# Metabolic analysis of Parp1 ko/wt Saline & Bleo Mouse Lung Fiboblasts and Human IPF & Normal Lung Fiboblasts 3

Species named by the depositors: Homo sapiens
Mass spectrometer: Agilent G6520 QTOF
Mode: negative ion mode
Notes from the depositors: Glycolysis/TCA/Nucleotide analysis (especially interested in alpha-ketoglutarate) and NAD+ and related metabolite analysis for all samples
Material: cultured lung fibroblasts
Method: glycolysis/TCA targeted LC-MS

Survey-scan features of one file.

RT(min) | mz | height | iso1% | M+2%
19.26 | 276.934 | 5.5e2 | - | -
19.29 | 152.044 | 8.5e2 | - | -
19.29 | 223.022 | 5.8e2 | - | -
19.29 | 513.299 | 4.9e2 | - | -
19.31 | 197.808 | 6.0e2 | - | -
19.31 | 281.246 | 5.2e2 | - | -
19.32 | 129.020 | 1.1e3 | - | -
19.32 | 430.114 | 6.2e2 | - | -
19.32 | 508.946 | 5.5e2 | - | -
19.34 | 293.997 | 1.0e3 | - | -
19.34 | 191.145 | 7.2e2 | - | -
19.34 | 160.840 | 6.1e2 | - | -
19.34 | 371.975 | 5.9e2 | - | -
19.34 | 430.118 | 5.2e2 | - | -
19.36 | 444.239 | 6.6e2 | - | -
19.36 | 882.022 | 5.6e2 | - | -
19.37 | 227.201 | 8.6e2 | - | -
19.37 | 513.292 | 6.3e2 | - | -
19.37 | 117.018 | 5.0e2 | - | -
19.39 | 135.894 | 7.3e2 | - | -
19.39 | 380.990 | 6.2e2 | - | -
19.39 | 444.234 | 4.9e2 | - | -
19.41 | 196.978 | 8.6e2 | - | -
19.41 | 299.005 | 8.4e2 | - | -
19.41 | 259.921 | 6.9e2 | - | -
19.41 | 207.015 | 6.7e2 | - | -
19.41 | 425.095 | 6.3e2 | - | -
19.42 | 410.081 | 4.9e2 | - | -
19.44 | 488.276 | 7.2e2 | - | -
19.44 | 248.042 | 6.9e2 | - | -
19.44 | 214.912 | 5.9e2 | - | -
19.44 | 856.971 | 5.5e2 | - | -
19.46 | 501.258 | 6.5e2 | - | -
19.46 | 1034.983 | 6.5e2 | - | -
19.47 | 171.102 | 8.8e2 | - | -
19.47 | 130.086 | 5.4e2 | - | -
19.49 | 310.901 | 6.1e2 | - | -
19.50 | 193.051 | 1.0e3 | - | -
19.50 | 259.020 | 4.9e2 | - | -
19.52 | 489.275 | 7.6e2 | - | -
19.52 | 503.269 | 5.9e2 | - | -
19.54 | 364.887 | 9.0e2 | - | -
19.54 | 332.915 | 8.5e2 | - | -
19.54 | 314.907 | 7.5e2 | - | -
19.54 | 121.031 | 7.1e2 | - | -
19.54 | 281.248 | 7.0e2 | - | -
19.54 | 223.020 | 5.1e2 | - | -
19.54 | 179.023 | 5.0e2 | - | -
19.55 | 270.937 | 4.9e2 | - | -
19.57 | 461.270 | 5.0e2 | - | -
19.59 | 212.929 | 5.9e2 | - | -
19.60 | 255.820 | 9.3e2 | - | -
19.60 | 197.808 | 7.6e2 | - | -
19.60 | 1080.009 | 5.8e2 | - | -
19.62 | 272.883 | 7.8e2 | - | -
19.62 | 958.234 | 7.3e2 | - | -
19.62 | 281.245 | 6.0e2 | - | -
19.65 | 503.271 | 8.0e2 | - | -
19.65 | 425.091 | 5.1e2 | - | -
19.69 | 292.890 | 8.3e2 | - | -
19.70 | 274.049 | 5.5e2 | - | -
19.72 | 219.843 | 6.9e2 | - | -
19.74 | 470.255 | 9.0e2 | - | -
19.74 | 325.015 | 7.9e2 | - | -
19.74 | 728.998 | 4.9e2 | - | -
19.75 | 501.258 | 5.5e2 | - | -
19.77 | 121.029 | 6.7e2 | - | -
19.77 | 129.020 | 5.0e2 | - | -
19.79 | 156.943 | 7.8e2 | - | -
19.79 | 195.032 | 7.0e2 | - | -
19.79 | 199.168 | 4.9e2 | - | -
19.80 | 234.922 | 1.0e3 | - | -
19.80 | 489.272 | 9.1e2 | - | -
19.80 | 227.199 | 6.5e2 | - | -
19.80 | 235.179 | 6.4e2 | - | -
19.82 | 116.969 | 8.4e2 | - | -
19.82 | 116.926 | 4.9e2 | - | -
19.84 | 193.053 | 9.2e2 | - | -
19.84 | 257.819 | 8.2e2 | - | -
19.84 | 343.068 | 6.2e2 | - | -
19.84 | 329.920 | 5.0e2 | - | -
19.85 | 856.979 | 7.6e2 | - | -
19.85 | 299.004 | 6.7e2 | - | -
19.87 | 195.904 | 6.8e2 | - | -
19.87 | 192.957 | 6.5e2 | - | -
19.90 | 372.971 | 8.9e2 | - | -
19.90 | 116.973 | 8.6e2 | - | -
19.90 | 176.894 | 7.6e2 | - | -
19.92 | 257.926 | 7.6e2 | - | -
19.92 | 1080.019 | 5.5e2 | - | -
19.94 | 209.932 | 9.2e2 | - | -
19.94 | 134.041 | 5.6e2 | - | -
19.94 | 214.912 | 4.9e2 | - | -
19.95 | 440.038 | 1.1e3 | - | -
19.95 | 257.922 | 9.5e2 | - | -
19.95 | 426.020 | 7.2e2 | - | -
19.95 | 306.072 | 7.2e2 | - | -
19.97 | 195.809 | 6.9e2 | - | -
19.97 | 339.026 | 5.8e2 | - | -
19.99 | 274.051 | 5.8e2 | - | -
19.99 | 978.981 | 5.1e2 | - | -
20.00 | 272.882 | 9.1e2 | - | -
20.00 | 335.903 | 5.1e2 | - | -
20.04 | 129.090 | 7.6e2 | - | -
20.05 | 171.101 | 8.1e2 | - | -
20.05 | 310.898 | 6.8e2 | - | -
20.07 | 343.071 | 4.9e2 | - | -
20.08 | 272.881 | 8.9e2 | - | -
20.08 | 195.035 | 5.3e2 | - | -
20.10 | 227.199 | 7.8e2 | - | -
20.10 | 1005.972 | 7.4e2 | - | -
20.10 | 1063.021 | 6.8e2 | - | -
20.10 | 305.016 | 6.1e2 | - | -
20.12 | 156.944 | 7.7e2 | - | -
20.12 | 489.279 | 7.6e2 | - | -
20.12 | 310.903 | 7.3e2 | - | -
20.12 | 313.904 | 6.4e2 | - | -
20.13 | 983.255 | 5.3e2 | - | -
20.13 | 513.297 | 5.2e2 | - | -
20.15 | 248.044 | 9.5e2 | - | -
20.15 | 281.246 | 5.8e2 | - | -
20.18 | 444.239 | 6.0e2 | - | -
20.20 | 116.072 | 5.0e2 | - | -
20.20 | 693.965 | 5.0e2 | - | -
20.22 | 156.946 | 6.2e2 | - | -
20.22 | 331.916 | 6.1e2 | - | -
20.22 | 112.986 | 5.6e2 | - | -
20.22 | 411.073 | 5.5e2 | - | -
20.22 | 259.018 | 5.3e2 | - | -
20.23 | 263.050 | 9.4e2 | - | -
20.23 | 635.354 | 7.4e2 | - | -
20.25 | 1007.995 | 7.5e2 | - | -
20.25 | 250.981 | 6.0e2 | - | -
20.25 | 488.275 | 5.1e2 | - | -
20.25 | 211.929 | 5.0e2 | - | -
20.27 | 193.053 | 8.8e2 | - | -
20.27 | 255.823 | 8.2e2 | - | -
20.27 | 197.806 | 6.5e2 | - | -
20.27 | 212.928 | 6.4e2 | - | -
20.27 | 171.101 | 5.9e2 | - | -
20.27 | 199.167 | 4.8e2 | - | -
20.28 | 270.938 | 7.1e2 | - | -
20.30 | 171.137 | 8.1e2 | - | -
20.30 | 1176.241 | 8.0e2 | - | -
20.32 | 196.904 | 6.3e2 | - | -
20.32 | 157.084 | 4.9e2 | - | -
20.33 | 515.285 | 6.7e2 | - | -
20.33 | 259.921 | 6.5e2 | - | -
20.35 | 314.909 | 6.9e2 | - | -
20.35 | 221.839 | 5.8e2 | - | -
20.37 | 292.892 | 9.6e2 | - | -
20.37 | 274.052 | 6.0e2 | - | -
20.37 | 186.970 | 5.9e2 | - | -
20.40 | 174.987 | 7.9e2 | - | -
20.40 | 581.956 | 6.4e2 | - | -
20.42 | 116.970 | 9.6e2 | - | -
20.42 | 195.032 | 9.2e2 | - | -
20.42 | 227.202 | 8.4e2 | - | -
20.42 | 241.216 | 8.0e2 | - | -
20.42 | 281.248 | 6.8e2 | - | -
20.42 | 978.971 | 6.3e2 | - | -
20.42 | 221.843 | 5.7e2 | - | -
20.42 | 223.019 | 5.6e2 | - | -
20.42 | 1177.235 | 4.8e2 | - | -
20.43 | 197.809 | 5.3e2 | - | -
20.45 | 257.819 | 8.7e2 | - | -
20.45 | 343.075 | 5.6e2 | - | -
20.47 | 272.879 | 6.6e2 | - | -
20.48 | 755.983 | 9.6e2 | - | -
20.48 | 272.884 | 7.2e2 | - | -
20.48 | 115.074 | 6.9e2 | - | -
20.48 | 1063.015 | 6.6e2 | - | -
20.48 | 276.931 | 6.5e2 | - | -
20.48 | 270.940 | 6.2e2 | - | -
20.50 | 171.101 | 8.1e2 | - | -
20.50 | 287.910 | 7.4e2 | - | -
20.50 | 503.271 | 6.6e2 | - | -
20.52 | 171.136 | 9.4e2 | - | -
20.52 | 241.214 | 8.8e2 | - | -
20.53 | 259.918 | 7.0e2 | - | -
20.53 | 313.912 | 5.1e2 | - | -
20.55 | 263.049 | 6.4e2 | - | -
20.55 | 250.978 | 6.4e2 | - | -
20.57 | 306.075 | 8.7e2 | - | -
20.57 | 142.021 | 5.4e2 | - | -
20.58 | 255.820 | 9.4e2 | - | -
20.58 | 156.943 | 5.8e2 | - | -
20.60 | 257.923 | 9.6e2 | - | -
20.60 | 314.904 | 8.8e2 | - | -
20.60 | 260.916 | 5.6e2 | - | -
20.60 | 311.904 | 5.3e2 | - | -
20.60 | 994.018 | 4.9e2 | - | -
20.62 | 156.948 | 7.0e2 | - | -
20.62 | 116.025 | 6.6e2 | - | -
20.63 | 211.931 | 7.0e2 | - | -
20.63 | 196.900 | 5.9e2 | - | -
20.63 | 274.053 | 5.1e2 | - | -
20.65 | 329.923 | 7.2e2 | - | -
20.65 | 411.076 | 5.8e2 | - | -
20.66 | 270.938 | 5.5e2 | - | -
